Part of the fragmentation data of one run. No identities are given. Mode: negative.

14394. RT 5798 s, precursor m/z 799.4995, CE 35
[(505.3699 1000)|(487.3489 901)|(488.4911 585)|(413.3401 494)|(506.4587 461)|(431.3038 336)|(432.3826 172)|(414.3121 170)|(311.3079 70)|(725.4688 61)|(726.5787 45)|(781.8580 29)|(456.2786 25)|(285.3313 20)|(764.4707 19)|(267.2331 14)|(469.2200 13)|(782.7883 12)|(312.3147 10)]

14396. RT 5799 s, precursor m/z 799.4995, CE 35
[(487.3904 1000)|(505.3754 935)|(413.3613 491)|(431.3755 273)|(725.5091 85)|(311.2694 68)|(345.4180 39)|(285.3474 28)|(753.5080 22)|(707.7060 18)|(369.2481 12)]

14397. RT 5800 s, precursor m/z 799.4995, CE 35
[(505.3663 1000)|(487.3984 863)|(413.3386 490)|(506.4168 339)|(431.3553 310)|(488.4439 287)|(414.4236 120)|(725.5901 91)|(311.3743 65)|(432.4381 55)|(708.0252 22)|(726.7663 14)|(275.1242 12)|(782.5994 11)|(507.8305 10)]

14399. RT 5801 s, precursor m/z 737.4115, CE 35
[(692.2680 1000)|(277.3397 82)|(691.1943 59)|(720.5453 46)|(608.3492 37)|(278.2057 27)|(607.4350 17)|(514.1804 13)|(694.5637 12)|(722.8354 12)|(530.6271 12)|(640.1907 11)|(653.9656 11)|(622.1584 11)|(263.1262 11)|(657.8317 10)|(513.2571 10)]

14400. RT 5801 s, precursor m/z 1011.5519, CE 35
[(994.6691 1000)|(993.0188 869)|(858.7762 856)|(979.5922 802)|(964.8401 792)|(757.4793 437)|(701.5480 431)|(729.6866 404)|(877.1210 392)|(664.6846 372)|(885.3353 323)|(415.1872 301)|(668.9474 288)|(968.7015 262)|(831.7107 255)|(567.5469 251)|(977.6621 221)|(680.2419 199)|(950.6504 199)|(323.0799 136)]

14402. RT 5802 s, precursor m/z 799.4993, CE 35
[(505.4159 1000)|(487.3929 914)|(413.3050 507)|(506.3422 417)|(488.3782 410)|(431.3329 370)|(414.3718 190)|(432.3914 111)|(311.3618 54)|(725.4048 50)|(345.3744 49)|(707.4635 32)|(312.3656 28)|(726.6141 26)|(285.2999 20)|(579.5363 18)|(267.1894 14)|(293.2925 12)|(782.7781 11)]

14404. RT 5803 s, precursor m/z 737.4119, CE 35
[(692.2552 1000)|(278.3396 28)|(607.2446 26)|(719.9308 24)|(721.2536 22)|(514.2941 22)|(709.8425 16)|(608.2800 16)|(592.3349 15)|(579.8101 14)|(463.6800 13)|(537.4534 12)]

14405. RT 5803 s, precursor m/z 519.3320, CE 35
[(457.4456 1000)|(501.4306 608)|(475.4445 423)|(503.4662 205)|(502.5220 155)|(265.2101 91)|(439.4337 60)|(476.3770 55)|(504.4433 43)|(465.3983 35)|(441.4135 31)|(477.4272 27)|(397.3505 25)|(463.4388 23)|(389.4136 23)|(499.4813 20)|(369.4047 20)|(486.6863 18)|(371.3293 18)|(221.1970 15)]

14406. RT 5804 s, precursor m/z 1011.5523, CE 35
[(1001.8660 1000)|(645.4470 769)|(992.6838 530)|(906.4950 335)|(523.6506 293)|(967.2628 281)|(884.7985 279)|(710.9938 259)|(927.7377 257)|(993.8352 240)|(878.9633 234)|(1008.9595 224)|(477.1826 212)|(922.6688 206)|(924.6061 205)|(754.4791 196)|(767.0938 143)|(973.6389 140)|(683.5698 128)|(1002.9875 128)|(610.4395 115)|(735.9668 100)|(433.2875 94)|(965.6145 84)|(945.5237 81)|(349.1135 79)|(896.8326 56)]

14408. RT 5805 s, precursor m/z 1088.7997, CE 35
[(1043.5847 1000)|(759.5339 392)|(758.3041 157)|(1071.7275 125)|(741.3700 97)|(1047.2507 78)|(469.4880 71)|(1025.2732 59)|(713.8426 55)|(791.0184 53)|(789.8651 49)|(818.4799 34)|(1072.4259 32)|(552.7489 32)|(1066.9128 29)|(867.8657 29)|(505.3926 28)|(836.3777 28)|(1045.2117 26)|(777.6628 22)|(761.7880 19)|(1061.5256 16)|(460.4582 16)|(938.6743 15)|(980.9009 11)|(746.9113 10)]

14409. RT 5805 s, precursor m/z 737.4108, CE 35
[(692.2464 1000)|(608.1602 53)|(592.3149 48)|(721.1002 37)|(720.0175 31)|(514.2229 28)|(591.4373 28)|(593.3234 27)|(277.3362 27)|(694.3899 23)|(730.2111 23)|(638.7641 22)|(607.2943 21)|(554.5439 18)|(590.4569 16)|(581.4858 16)|(513.0337 15)|(441.2345 13)|(509.0386 13)|(575.5765 11)]

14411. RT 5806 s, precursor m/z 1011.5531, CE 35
[(994.1847 1000)|(927.0646 654)|(965.2543 649)|(992.9119 637)|(842.0465 604)|(691.8159 600)|(666.4173 456)|(700.3535 433)|(967.5540 428)|(634.5276 398)|(994.9048 267)|(972.6356 200)|(897.4941 160)|(680.7664 145)|(776.0475 113)|(982.2203 111)|(947.7086 101)]

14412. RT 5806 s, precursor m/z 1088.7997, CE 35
[(1044.1836 1000)|(760.5581 742)|(1045.0311 640)|(1072.5795 624)|(1055.2716 472)|(898.5627 311)|(1038.7988 298)|(712.3763 262)|(902.7950 231)|(714.0367 204)|(887.6313 201)|(546.0432 191)|(759.3947 144)|(761.3750 141)|(1053.9385 139)|(741.6707 129)|(806.1875 126)|(521.5789 124)|(762.1561 117)|(794.1903 113)|(461.4778 111)|(1063.6062 91)|(1041.7906 91)|(644.4795 87)|(579.4380 83)|(700.0176 80)|(385.3615 73)|(1052.4233 70)]

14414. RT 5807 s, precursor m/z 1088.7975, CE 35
[(1043.4427 1000)|(759.5585 322)|(758.3022 214)|(740.3690 193)|(741.6799 171)|(790.7468 170)|(836.6934 92)|(980.7994 71)|(1027.1141 68)|(1050.3766 45)|(1059.9281 44)|(733.5225 36)|(1062.3401 36)|(788.6215 35)|(1053.6620 35)|(491.1021 33)|(789.5094 33)|(531.1238 32)|(1083.4406 29)|(519.8136 28)|(597.6653 23)|(691.3516 18)|(712.7474 16)|(682.4476 15)|(687.9080 14)|(821.7473 13)|(1008.4434 13)]

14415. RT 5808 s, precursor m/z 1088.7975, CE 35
[(1044.7272 1000)|(760.2226 359)|(1072.4573 303)|(1054.4424 184)|(741.5341 133)|(758.1852 105)|(1086.9951 103)|(790.2224 95)|(1049.7343 88)|(1046.8418 70)|(905.7507 53)|(791.0597 46)|(809.1625 41)|(760.8578 39)|(1051.8899 38)|(730.4089 35)|(838.9510 32)|(641.6964 31)|(746.2369 18)]

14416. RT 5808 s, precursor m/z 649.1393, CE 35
[(605.3144 1000)|(612.4144 140)|(603.3043 85)|(613.3301 85)|(631.0198 84)|(575.4646 80)|(602.3248 76)|(410.9514 69)|(488.6733 57)|(581.3092 52)|(594.4561 49)|(595.7180 49)|(595.0924 45)|(433.4694 43)|(617.1266 42)|(256.2189 40)|(632.7005 38)|(630.3096 35)|(606.4235 31)|(635.2239 31)|(223.1337 30)|(589.5961 30)|(587.9815 28)|(419.0349 24)|(631.6332 20)|(593.1500 19)|(334.6646 17)|(367.1711 17)]

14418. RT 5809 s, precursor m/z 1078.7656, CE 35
[(750.5109 1000)|(749.6160 396)|(748.5661 320)|(924.4954 62)|(1042.5986 52)|(906.9388 46)|(751.1514 33)|(1012.8411 25)|(950.3027 15)|(708.8356 15)|(1038.2301 12)|(770.2352 11)]

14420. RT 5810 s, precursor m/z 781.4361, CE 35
[(735.5400 1000)|(277.2705 216)|(762.8862 85)|(457.1722 71)|(717.6750 58)|(321.8261 34)|(513.2835 32)|(421.4659 30)|(763.6176 30)|(518.0822 29)|(478.7930 29)|(481.4715 26)|(221.0811 21)|(235.0360 20)|(751.6182 19)|(273.0024 17)|(475.4844 17)|(346.3725 17)|(683.4464 15)|(239.0619 15)|(655.7715 15)|(495.3468 13)]

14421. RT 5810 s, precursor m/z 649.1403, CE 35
[(605.3094 1000)|(631.2463 281)|(630.4539 210)|(521.5196 147)|(563.3075 119)|(591.3848 111)|(588.3860 97)|(602.3990 91)|(593.3940 89)|(603.8457 85)|(594.4703 78)|(589.2413 76)|(586.7838 57)|(622.3280 56)|(595.9300 56)|(535.1573 49)|(559.6240 46)|(504.2841 45)|(620.9220 44)|(592.6335 40)|(585.4586 34)|(520.5690 34)|(299.2729 34)|(411.3552 29)|(562.0742 28)|(574.9861 27)|(443.4592 26)|(564.3732 25)]

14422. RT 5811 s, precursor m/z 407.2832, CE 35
[(389.3689 1000)|(343.4205 27)]

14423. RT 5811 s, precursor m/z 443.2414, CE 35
[(399.2539 1000)|(387.3625 855)|(407.2080 401)|(389.4445 305)|(425.4898 287)|(397.9651 208)|(415.2923 200)|(424.8321 165)|(305.1973 151)|(293.0422 145)|(355.6637 130)|(300.2859 120)|(373.8850 119)|(380.4652 117)|(381.6765 112)|(397.1324 107)|(413.2788 73)|(274.3218 66)|(363.4077 62)|(295.0389 51)|(370.2974 51)|(434.0381 48)|(306.1270 47)|(249.1219 47)|(385.0305 47)|(333.2938 44)|(325.3766 43)|(279.3115 41)]

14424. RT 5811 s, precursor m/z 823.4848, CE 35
[(777.5769 1000)|(778.4260 917)|(787.5389 898)|(805.3932 637)|(786.6405 617)|(806.1126 599)|(511.3946 303)|(758.8278 260)|(788.3015 241)|(494.4186 239)|(625.9929 169)|(763.8575 163)|(631.8803 148)|(682.4744 143)|(806.7224 134)|(722.2728 132)|(687.2899 126)|(317.1518 120)|(548.8491 93)|(492.4693 93)|(325.2756 91)|(560.7144 84)|(724.8113 78)|(767.2592 73)|(765.2669 67)|(789.2594 58)|(497.4387 55)|(652.8683 44)]

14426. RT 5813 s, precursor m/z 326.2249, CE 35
[(135.0515 1000)|(257.1357 321)|(242.2492 273)|(189.1109 225)|(174.1603 207)|(175.1154 138)|(308.3657 69)|(282.2063 62)|(258.1818 48)|(188.1149 46)|(202.0750 44)|(122.0369 27)|(147.1410 27)|(176.2159 24)|(160.0284 23)|(204.0252 19)|(311.2721 15)|(215.2659 15)|(156.9256 14)|(197.1662 14)|(254.2758 13)|(182.1201 12)|(270.2875 12)|(227.2038 12)|(183.9805 11)|(106.8994 11)|(280.1070 11)|(266.1216 10)]

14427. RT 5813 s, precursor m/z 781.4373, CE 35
[(735.5731 1000)|(277.2422 204)|(717.3708 100)|(763.5969 83)|(762.6797 70)|(221.1733 43)|(457.0549 40)|(253.1393 33)|(432.3193 32)|(513.2131 31)|(455.4091 31)|(734.9687 23)|(737.5552 22)|(496.3925 22)|(759.2277 20)|(450.3306 20)|(520.9808 19)|(418.8790 18)|(637.1766 17)|(475.1412 16)|(744.7105 16)|(587.5968 13)|(551.6506 12)|(511.2530 11)|(719.0937 11)|(509.4937 11)|(649.8782 10)|(223.1007 10)]

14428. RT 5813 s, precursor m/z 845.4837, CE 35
[(699.5411 1000)|(781.1341 183)|(553.6079 158)|(681.6291 72)|(535.6680 41)|(827.6227 18)|(820.2245 10)]

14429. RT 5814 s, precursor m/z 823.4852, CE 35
[(778.5683 1000)|(788.5913 694)|(805.3276 568)|(807.0734 544)|(787.8691 540)|(497.3082 393)|(796.6257 337)|(556.3256 311)|(561.7599 268)|(329.4102 236)|(558.8862 230)|(806.1221 218)|(728.7934 183)|(528.9977 182)|(809.4564 164)|(732.5504 163)|(494.1658 151)|(492.9860 140)|(365.3535 124)|(780.7780 123)|(763.5043 116)|(552.2347 84)|(739.7879 71)|(622.4246 70)|(761.7003 67)|(434.8167 56)]

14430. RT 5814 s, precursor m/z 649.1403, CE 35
[(605.2057 1000)|(630.3997 181)|(613.1631 170)|(480.6904 156)|(579.5630 136)|(594.4297 122)|(595.4102 103)|(475.3547 92)|(484.9487 86)|(572.4828 73)|(602.4203 72)|(548.2661 72)|(593.6404 66)|(633.2857 61)|(563.3402 58)|(419.0273 53)|(619.2709 53)|(478.4335 51)|(255.2110 41)|(351.3234 37)|(336.4067 33)|(592.8823 33)|(588.7645 32)|(509.1678 31)|(528.5602 27)|(564.3058 26)|(556.3798 26)|(405.3845 25)]

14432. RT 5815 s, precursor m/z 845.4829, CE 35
[(699.5667 1000)|(553.6462 150)|(781.1359 106)|(681.6011 74)|(535.5516 35)|(514.3701 14)|(827.2065 12)]

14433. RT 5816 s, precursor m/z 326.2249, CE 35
[(135.0564 1000)|(257.2071 339)|(242.2327 293)|(174.1267 244)|(189.1891 181)|(175.1242 110)|(258.2280 85)|(308.3320 67)|(106.9710 43)|(204.0179 30)|(213.2598 26)|(282.1434 25)|(160.1739 21)|(172.1492 20)|(188.0787 19)|(159.0226 18)|(316.7657 16)|(202.1741 15)|(183.1323 14)|(136.0813 14)|(281.3113 13)|(198.1373 13)|(147.1622 13)|(131.0218 13)|(263.2933 13)|(122.0496 12)|(149.1214 12)]

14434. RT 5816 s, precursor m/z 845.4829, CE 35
[(699.5474 1000)|(700.5434 430)|(553.5726 172)|(681.5807 82)|(554.5738 56)|(682.5833 34)|(535.5671 33)|(536.4824 12)]

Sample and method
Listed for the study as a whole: Petroselinum crispum, blank sample
Acquired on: LTQ-FT (Thermo Fisher Scientific)
Run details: organism: Petroselinum crispum; tissue: shoot; cultivar: Paramount; treatment: cultivation shelf grown, 34S labeled
Project: LC-MS analysis of parsley
Repository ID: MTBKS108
